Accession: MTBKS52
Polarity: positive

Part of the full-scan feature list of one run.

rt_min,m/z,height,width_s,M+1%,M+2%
4.19,112.020,1.4e1,8,-,-
4.19,112.960,1.1e1,5,-,-
4.19,143.046,9.1e0,3,-,-
4.21,145.938,1.8e1,5,-,-
4.21,100.514,9.1e0,3,-,-
4.22,102.020,1.5e1,4,-,-
4.22,169.980,1.3e1,8,-,-
4.22,159.971,6.1e0,4,-,-
4.23,114.974,1.3e1,4,-,-
4.23,111.986,1.2e1,6,-,-
4.23,126.960,6.1e0,3,-,-
4.24,186.959,3.1e1,14,-,-
4.24,142.967,8.1e0,4,-,-
4.24,331.147,6.4e0,5,-,-
4.25,158.006,3.4e1,6,-,-
4.25,182.966,8.7e0,5,-,-
4.25,137.985,6.1e0,3,-,-
4.29,1244.135,4.7e1,3,-,-
4.29,633.085,3.0e1,4,-,-
4.29,738.010,1.9e1,4,-,-
4.29,1246.151,1.6e1,3,-,-
4.30,325.027,2.7e1,4,-,-
4.30,143.967,7.1e0,5,-,-
4.31,139.990,7.1e0,5,-,-
4.32,112.023,1.4e1,3,-,-
4.34,114.972,1.1e1,4,-,-
4.34,117.938,1.0e1,4,-,-
4.35,186.954,3.3e1,3,-,-
4.35,145.932,1.2e1,5,-,-
4.35,208.943,8.1e0,3,-,-
4.37,141.960,4.5e1,14,-,-
4.37,110.023,1.1e1,12,-,-
4.39,179.070,5.0e1,2,-,-
4.39,406.041,2.1e1,3,-,-
4.40,779.113,1.7e1,4,-,-
4.41,801.120,1.4e1,5,-,-
4.42,841.056,3.1e1,4,-,-
4.42,809.140,2.0e1,3,-,-
4.42,785.127,1.3e1,3,-,-
4.42,111.985,1.1e1,4,-,-
4.44,141.964,3.6e1,10,-,-
4.44,102.018,1.7e1,6,-,-
4.44,112.963,9.1e0,4,-,-
4.45,579.118,2.8e1,6,-,-
4.45,110.019,1.5e1,4,-,-
4.45,145.930,1.0e1,3,-,-
4.45,155.035,9.3e0,6,-,-
4.46,130.008,1.8e1,5,-,-
4.46,117.937,8.5e0,4,-,-
4.46,169.973,1.0e1,6,-,-
4.46,113.023,6.1e0,5,-,-
4.50,184.964,6.1e0,5,-,-
4.52,653.088,3.8e1,3,-,-
4.52,110.023,1.4e1,9,-,-
4.53,112.965,1.6e1,4,-,-
4.53,171.996,9.4e0,4,-,-
4.53,179.065,6.1e0,5,-,-
4.54,158.003,4.4e1,44,-,-
4.54,279.165,3.7e1,4,-,-
4.55,111.990,1.7e1,14,-,-
4.56,139.994,6.1e0,5,-,-
4.57,758.130,1.8e1,4,-,-
4.57,480.170,6.1e0,4,-,-
4.58,141.958,2.7e1,10,-,-
4.58,112.021,2.1e1,17,-,-
4.59,186.957,3.2e1,16,-,-
4.59,787.150,2.2e1,3,-,-
4.60,130.970,5.6e1,40,-,-
4.61,515.140,7.1e0,3,-,-
4.62,100.512,1.1e1,6,-,-
4.63,112.017,1.7e1,5,-,-
4.63,130.012,1.6e1,12,-,-
4.63,171.992,1.1e1,6,-,-
4.63,143.046,1.2e1,7,-,-
4.63,112.958,1.0e1,4,-,-
4.63,131.973,7.1e0,5,-,-
4.64,154.988,1.2e1,7,-,-
4.65,358.128,5.8e1,3,-,-
4.65,137.062,2.2e1,3,-,-
4.65,111.985,1.6e1,7,-,-
4.66,538.190,5.6e1,5,-,-
4.67,593.107,1.9e1,5,-,-
4.68,165.055,3.1e1,3,-,-
4.71,169.982,1.2e1,5,-,-
4.71,578.127,8.1e0,4,-,-
4.72,110.021,1.7e1,13,-,-
4.73,111.022,2.8e1,3,-,-
4.74,577.121,1.5e1,8,-,-
4.74,339.063,5.2e1,5,22,-
4.74,141.963,3.4e1,7,-,-
4.74,143.039,1.3e1,7,-,-
4.79,130.973,5.3e1,7,-,-
4.79,102.024,1.4e1,4,-,-
4.79,126.960,8.9e0,5,-,-
4.80,115.970,1.6e1,16,-,-
4.80,143.039,1.3e1,7,-,-
4.81,171.991,1.6e1,4,-,-
4.81,117.962,6.1e0,3,-,-
4.82,142.971,6.1e0,4,-,-
4.83,130.009,2.2e1,15,-,-
4.83,652.368,8.7e0,3,-,-
4.84,130.969,4.4e1,4,-,-
4.84,165.054,1.9e1,3,-,-
4.84,624.247,1.3e1,6,-,-
4.84,179.072,6.1e0,3,-,-
4.85,855.068,5.3e1,3,-,-
4.85,823.133,3.4e1,4,-,-
4.85,165.060,1.9e1,5,-,-
4.85,177.055,4.7e1,5,-,-
4.85,763.120,2.7e1,3,-,-
4.86,826.074,3.0e1,3,-,-
4.86,870.040,1.1e1,3,-,-
4.87,1594.188,3.0e1,3,-,-
4.87,648.033,2.7e1,3,-,-
4.87,398.040,1.8e1,4,-,-
4.87,154.992,1.3e1,4,-,-
4.87,860.045,9.1e0,4,-,-
4.88,413.046,3.0e1,4,-,-
4.88,798.109,2.4e1,3,-,-
4.88,813.108,2.3e1,3,-,-
4.88,776.657,9.2e0,3,-,-
4.88,777.301,8.1e0,4,-,-
4.88,1542.275,8.1e0,3,-,-
4.88,116.982,8.0e0,5,-,-
4.89,577.121,2.1e1,4,-,-
4.89,797.625,1.7e1,3,-,-
4.91,656.146,5.8e1,4,-,-
4.91,851.165,1.1e1,4,-,-
4.91,159.970,1.0e1,3,-,-
4.91,143.040,9.1e0,6,-,-
4.92,401.141,1.7e1,3,-,-
4.94,117.945,1.1e1,6,-,-
4.95,130.016,2.0e1,5,-,-
4.95,154.997,1.1e1,4,-,-
4.96,141.961,3.5e1,15,-,-
4.96,130.011,1.6e1,4,-,-
4.97,156.965,1.2e1,6,-,-
4.97,114.971,1.1e1,5,-,-
4.98,141.965,4.2e1,9,-,-
4.98,112.023,1.5e1,4,-,-
5.01,114.975,1.4e1,6,-,-
5.01,143.045,1.4e1,5,-,-
5.01,111.524,1.0e1,7,-,-
5.03,102.020,2.0e1,14,-,-
5.03,638.153,1.6e1,4,-,-
5.03,331.068,1.0e1,6,-,-
5.04,641.159,4.7e1,3,-,-
5.05,371.187,1.8e1,4,-,-
5.06,596.097,7.1e0,3,-,-
5.07,184.979,7.4e0,4,-,-
5.07,111.530,6.1e0,4,-,-
5.08,154.986,1.2e1,5,-,-
5.08,126.964,6.1e0,5,-,-
5.09,578.126,4.3e1,4,-,-
5.09,186.956,3.6e1,8,-,-
5.09,111.988,1.7e1,9,-,-
5.09,171.145,8.1e0,8,-,-
5.10,307.088,1.1e1,3,-,-
5.10,479.088,9.1e0,2,-,-
5.11,112.019,2.3e1,4,-,-
5.11,143.038,1.1e1,4,-,-
5.12,182.957,1.1e1,5,-,-
5.12,145.049,7.1e0,3,-,-
5.13,145.931,1.2e1,8,-,-
5.14,128.957,5.1e1,11,-,-
5.14,158.003,4.4e1,26,-,-
5.14,112.023,2.2e1,7,-,-
5.14,102.022,1.8e1,6,-,-
5.15,186.963,3.5e1,4,-,-
5.15,111.985,2.3e1,6,-,-
5.15,802.170,1.7e1,4,-,-
5.16,114.970,8.2e0,4,-,-
5.17,773.172,2.2e1,3,-,-
5.17,100.513,1.4e1,9,-,-
5.17,117.940,1.0e1,13,-,-
5.18,241.878,9.1e0,3,-,-
5.18,130.015,1.9e1,7,-,-
5.19,141.962,3.7e1,14,-,-
5.19,503.161,2.3e1,3,-,-
5.21,223.063,7.1e0,4,-,-
5.22,159.964,9.6e0,6,-,-
5.22,111.524,7.5e0,7,-,-
5.23,143.041,9.1e0,5,-,-
5.24,263.963,2.2e1,2,-,-
5.24,105.040,1.7e1,4,-,-
5.25,171.994,1.2e1,6,-,-
5.26,861.121,3.1e1,4,-,-
5.26,236.930,8.1e0,3,-,-
5.27,110.023,1.7e1,5,-,-
5.27,858.098,9.1e0,5,-,-
5.28,758.139,8.1e0,4,-,-
5.29,588.044,4.2e1,5,-,-
5.29,158.005,4.2e1,11,-,-
5.29,1038.086,4.1e1,3,65,-
5.29,522.217,1.5e1,4,-,-
5.29,495.947,1.2e1,3,-,-
5.29,629.086,6.1e0,4,-,-
5.30,331.070,5.0e1,4,-,-
5.32,593.025,1.0e1,5,-,-
5.33,214.176,4.4e1,2,-,-
